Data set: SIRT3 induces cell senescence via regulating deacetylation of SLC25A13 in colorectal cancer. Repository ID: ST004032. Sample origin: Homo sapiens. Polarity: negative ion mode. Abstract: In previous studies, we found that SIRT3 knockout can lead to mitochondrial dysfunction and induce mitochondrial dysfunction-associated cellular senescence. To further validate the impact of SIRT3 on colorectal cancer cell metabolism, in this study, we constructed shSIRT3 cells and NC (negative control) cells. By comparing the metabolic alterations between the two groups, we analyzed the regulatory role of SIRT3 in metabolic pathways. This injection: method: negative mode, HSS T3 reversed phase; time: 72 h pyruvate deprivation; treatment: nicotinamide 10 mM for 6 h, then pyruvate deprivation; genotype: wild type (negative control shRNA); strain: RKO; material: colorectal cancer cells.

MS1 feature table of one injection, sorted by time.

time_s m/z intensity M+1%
807 489.275 7.5e5 -
807 865.499 6.1e5 -
807 773.531 5.5e5 -
807 283.136 5.3e5 -
807 878.601 5.1e5 66
807 421.225 4.6e5 -
807 397.225 3.6e5 -
807 98.947 2.7e5 -
807 769.499 2.5e5 -
808 187.940 1.8e6 -
808 173.924 1.6e6 -
808 232.930 1.5e6 -
808 145.940 1.5e6 -
808 904.615 1.4e6 53
808 211.913 1.3e6 -
808 206.920 1.1e6 -
808 102.921 1.1e6 -
808 390.870 9.9e5 -
808 191.945 8.3e5 -
808 229.936 8.0e5 -
808 619.219 7.7e5 -
808 582.281 6.5e5 -
808 269.130 5.5e5 -
808 163.912 4.9e5 -
808 102.931 4.3e5 -
809 91.919 1.8e6 -
809 810.526 1.6e6 57
809 745.547 1.5e6 26
809 800.542 1.4e6 42
809 571.287 1.2e6 34
809 578.216 1.1e6 33
809 621.303 1.1e6 -
809 714.505 1.1e6 48
809 760.511 9.0e5 42
809 743.540 8.0e5 -
809 524.298 8.0e5 24
809 762.561 7.7e5 38
809 522.282 7.4e5 34
809 766.537 6.8e5 -
809 701.529 5.4e5 -
809 506.287 5.3e5 -
809 826.557 5.2e5 51
809 528.271 4.6e5 -
809 719.531 4.6e5 -
809 832.595 4.4e5 -
809 511.304 4.3e5 -
809 861.546 3.8e5 -
809 762.527 3.3e5 -
809 740.521 3.2e5 -
809 536.297 3.2e5 -
809 738.506 3.2e5 60
809 582.211 3.0e5 -
809 824.542 3.0e5 -
809 712.490 2.9e5 -
809 720.494 2.9e5 -
809 790.591 2.8e5 -
809 494.251 2.6e5 -
809 435.250 2.5e5 -
809 590.344 2.2e5 -
809 852.571 2.1e5 -
809 723.514 2.1e5 -
809 89.399 2.1e5 -
809 798.526 1.9e5 -
809 850.556 1.8e5 -
810 228.903 1.4e6 -
810 309.855 1.1e6 -
810 355.848 1.1e6 -
810 716.521 9.3e5 62
810 624.222 8.1e5 -
810 828.573 5.3e5 37
810 311.851 4.7e5 -
810 688.490 4.5e5 42
810 536.206 4.2e5 -
810 236.929 4.1e5 -
810 788.578 3.8e5 46
810 135.917 2.6e5 -
810 686.474 2.4e5 -
810 329.029 2.0e5 -
810 790.557 2.0e5 -
810 83.064 1.3e5 -
811 161.883 1.2e6 -
811 222.912 9.0e5 -
811 484.788 8.7e5 -
811 206.971 8.5e5 -
811 163.927 7.3e5 -
811 310.863 5.9e5 -
811 153.898 5.4e5 -
811 182.918 5.3e5 -
811 170.869 3.9e5 -
811 163.880 3.7e5 -
811 98.905 3.5e5 -
811 125.897 2.7e5 -
811 184.913 2.4e5 -
811 172.866 2.4e5 -
811 345.817 2.3e5 -
811 186.904 2.2e5 -
811 230.901 2.2e5 -
811 306.858 1.9e5 -
811 346.054 1.9e5 -
811 920.456 1.7e5 -
811 457.782 1.5e5 -
812 136.861 1.5e6 -
812 180.917 9.0e5 -
812 258.915 9.0e5 -
812 187.927 7.6e5 -
812 143.863 4.6e5 -
812 404.845 3.8e5 -
812 372.838 3.1e5 -
812 699.242 2.7e5 -
812 138.858 2.5e5 -
812 126.879 2.3e5 -
812 178.914 2.2e5 -
812 143.937 1.9e5 -
812 213.882 1.7e5 -
812 500.782 1.6e5 -
812 199.885 1.2e6 -
812 334.862 1.1e6 -
812 141.866 5.7e5 -
812 124.889 5.1e5 -
812 191.854 4.0e5 -
812 170.882 3.5e5 -
812 160.840 3.0e5 -
812 159.877 2.0e5 -
812 190.918 1.9e5 -
812 155.895 1.7e5 -
812 893.491 1.7e5 -
812 138.905 1.6e5 -
812 366.856 1.5e5 -
812 474.758 1.5e5 -
813 122.892 1.7e6 -
813 353.847 1.6e6 -
813 87.923 1.4e6 -
813 168.885 1.1e6 -
813 248.079 1.0e6 28
813 326.829 9.7e5 -
813 370.837 8.1e5 -
813 123.900 7.7e5 -
813 186.896 7.6e5 -
813 141.911 4.6e5 -
813 241.071 4.4e5 -
813 498.782 4.2e5 -
813 328.827 4.1e5 -
813 205.922 3.5e5 -
813 556.717 3.1e5 -
813 554.717 2.8e5 -
813 369.841 2.7e5 -
813 635.258 2.6e5 -
813 480.792 2.6e5 -
813 466.815 2.3e5 -
813 312.858 2.3e5 -
813 351.853 2.3e5 -
813 185.864 1.8e5 -
813 289.067 1.6e5 -
813 135.049 1.3e5 -
814 188.931 1.7e6 -
814 349.866 1.5e6 16
814 482.787 1.1e6 -
814 144.941 3.7e5 -
814 343.819 3.6e5 -
814 136.908 3.5e5 -
814 481.790 2.2e5 -
814 275.905 2.1e5 -
814 501.778 2.0e5 -
814 420.839 1.7e5 -
814 368.842 1.4e5 -
814 421.795 1.4e5 -
814 173.117 1.3e5 -
815 321.871 4.8e5 -
815 182.895 4.8e5 -
815 101.923 3.2e5 -
815 298.834 2.5e5 -
815 499.778 2.2e5 -
815 472.759 1.9e5 -
815 196.925 1.8e5 -
815 223.797 1.5e5 -
815 161.874 1.3e5 -
815 409.005 1.3e5 -
815 386.840 1.3e5 -
815 144.028 1.3e5 -
815 131.070 1.2e5 -
816 180.898 1.6e6 -
816 212.883 7.1e5 -
816 191.927 4.2e5 -
816 215.879 3.5e5 -
816 408.787 2.3e5 -
816 334.879 2.0e5 -
816 190.918 1.9e5 -
816 342.823 1.7e5 -
816 149.911 1.7e5 -
816 333.858 1.6e5 -
816 375.842 1.6e5 -
816 327.853 1.6e5 -
816 147.940 1.5e5 -
817 102.947 1.4e6 -
817 325.853 5.5e5 -
817 342.843 4.7e5 -
817 561.538 2.8e5 -
817 306.867 2.4e5 -
817 234.760 2.1e5 -
817 337.875 2.1e5 -
817 424.782 1.9e5 -
817 230.765 1.7e5 -
817 315.824 1.5e5 -
817 241.885 1.5e5 -
818 239.902 1.6e6 -
818 352.852 8.6e5 -
818 324.845 8.1e5 -
818 105.934 7.4e5 -
818 178.976 7.3e5 -
818 305.859 4.1e5 -
818 453.784 3.9e5 -
818 119.913 3.6e5 -
818 232.763 2.7e5 -
818 292.895 1.7e5 -
818 285.125 1.7e5 -
818 339.838 1.3e5 -
819 314.816 2.9e5 -
819 188.948 2.1e5 -
819 155.872 1.8e5 -
819 193.909 1.4e5 -
819 299.823 1.4e5 -
819 201.931 1.3e5 -
820 213.915 6.4e5 -
820 297.826 4.5e5 -
820 188.893 2.6e5 -
820 470.775 2.1e5 -
820 221.901 2.0e5 -
820 158.977 1.3e5 -
820 118.039 1.2e5 -
821 151.050 1.5e5 -
821 123.054 1.5e5 -
821 132.055 1.4e5 -
821 88.039 1.4e5 -
821 285.907 1.2e5 -
822 240.901 7.8e5 -
823 225.896 1.8e6 -
823 242.886 1.8e6 -
823 217.864 1.5e6 -
823 248.921 8.8e5 -
823 197.901 8.3e5 -
823 214.891 7.8e5 -
823 227.893 6.4e5 -
823 247.891 3.8e5 -
823 219.861 2.6e5 -
823 216.888 2.4e5 -
823 125.871 2.0e5 -
823 341.835 2.0e5 -
823 213.872 1.5e5 -
823 223.900 1.3e5 -
824 286.895 1.8e6 -
824 232.857 1.5e6 -
824 224.920 1.4e6 -
824 269.905 1.4e6 -
824 251.845 1.4e6 -
824 241.910 1.3e6 -
824 258.901 1.2e6 -
824 234.854 9.7e5 -
824 261.874 8.3e5 -
824 231.881 7.9e5 -
824 278.864 7.1e5 -
824 244.883 4.7e5 -
824 204.862 2.9e5 -
824 206.859 2.1e5 -
824 250.920 1.4e5 -
824 576.908 1.2e5 -
825 134.893 1.7e6 -
825 222.828 1.4e6 -
825 224.825 1.4e6 -
825 307.843 1.2e6 17
825 278.840 4.8e5 -
825 129.934 4.3e5 -
825 226.823 3.9e5 -
825 201.905 3.1e5 -
825 268.811 2.5e5 -
825 235.842 2.5e5 -
825 233.842 2.0e5 -
825 181.070 1.9e5 -
825 274.845 1.8e5 -
825 177.843 1.6e5 -
825 294.829 1.6e5 -
825 155.044 1.4e5 -
825 236.851 1.4e5 -
825 279.848 1.2e5 -
826 118.931 9.6e5 -
826 362.782 5.3e5 -
826 254.990 3.2e5 -
826 407.780 2.5e5 -
826 466.793 2.1e5 -
826 139.013 1.4e5 -
826 656.712 1.2e5 -
827 103.918 1.7e6 -
827 163.896 1.6e6 -
827 209.832 8.6e5 -
827 165.893 5.3e5 -
827 251.821 4.9e5 -
827 187.872 4.3e5 -
827 241.792 2.7e5 -
827 171.930 2.6e5 -
827 282.821 2.5e5 -
827 215.855 1.5e5 -
827 119.906 1.5e5 -
827 236.834 1.3e5 -
828 280.824 7.0e5 -
828 246.863 6.5e5 -
828 379.785 5.5e5 -
828 153.867 5.0e5 -
828 201.800 4.2e5 -
828 160.840 3.7e5 -
828 364.782 3.2e5 -
828 206.823 2.9e5 -
828 403.785 2.8e5 -
828 164.896 2.4e5 -
828 243.789 2.3e5 -
828 209.065 2.2e5 -
828 107.034 2.2e5 -
828 208.824 2.1e5 -
828 253.818 1.6e5 -
828 96.836 1.5e5 -
829 297.732 1.8e6 -
829 295.735 1.3e6 -
829 189.849 9.1e5 -
829 299.729 8.8e5 -
829 333.780 7.8e5 -
829 201.857 7.1e5 -
829 259.855 6.4e5 -
829 246.885 6.3e5 -
829 306.748 6.3e5 -
829 200.850 6.2e5 -
829 233.855 5.7e5 -
829 184.914 5.6e5 -
829 198.863 4.4e5 -
829 205.860 4.4e5 -
829 196.893 4.1e5 -
829 315.782 3.6e5 -
829 358.840 3.4e5 -
829 235.819 3.1e5 -
829 423.676 2.9e5 -
829 283.780 2.8e5 -
829 296.818 2.7e5 -
829 275.823 2.6e5 -
829 320.773 2.6e5 -
829 193.814 2.5e5 -
829 155.864 2.5e5 -
829 174.862 2.4e5 -
829 263.771 2.4e5 -
829 215.844 2.4e5 -
829 308.746 2.4e5 -
829 183.933 2.1e5 -
829 436.713 2.1e5 -
829 307.761 1.7e5 -
829 255.861 1.6e5 -
829 243.754 1.5e5 -
829 369.756 1.4e5 -
829 190.850 1.2e5 -
830 234.818 1.8e6 -
830 257.855 1.7e6 -
830 287.775 1.5e6 29
830 113.924 1.4e6 -
830 256.845 1.4e6 29
830 314.783 1.4e6 -
830 145.922 1.3e6 -
830 136.890 1.3e6 -
830 387.699 9.5e5 -
830 100.924 9.5e5 -
830 212.909 8.3e5 -
830 288.858 6.9e5 -
830 488.633 6.8e5 -
830 142.927 6.4e5 -
830 135.893 5.8e5 -
830 299.775 5.7e5 -
830 361.775 5.3e5 -
830 97.929 5.1e5 -
830 244.847 5.1e5 -
830 171.969 5.1e5 -
830 101.932 5.0e5 -
830 357.780 4.7e5 -
830 333.768 4.6e5 -
830 433.704 4.2e5 -
830 434.713 3.9e5 -
830 406.673 3.7e5 -
830 272.787 3.5e5 -
830 273.826 3.4e5 -
830 318.815 3.2e5 -
830 262.858 3.1e5 -
830 162.912 3.0e5 -
830 188.857 3.0e5 -
830 191.845 2.9e5 -
830 241.757 2.9e5 -
830 384.764 2.8e5 -
830 731.861 2.8e5 -
830 220.848 2.7e5 -
830 323.751 2.7e5 -
830 133.922 2.6e5 -
830 264.858 2.5e5 -
830 324.751 2.4e5 -
830 98.937 2.3e5 -
830 305.764 2.2e5 -
830 388.799 1.9e5 -
830 220.813 1.8e5 -
831 378.777 3.8e5 -
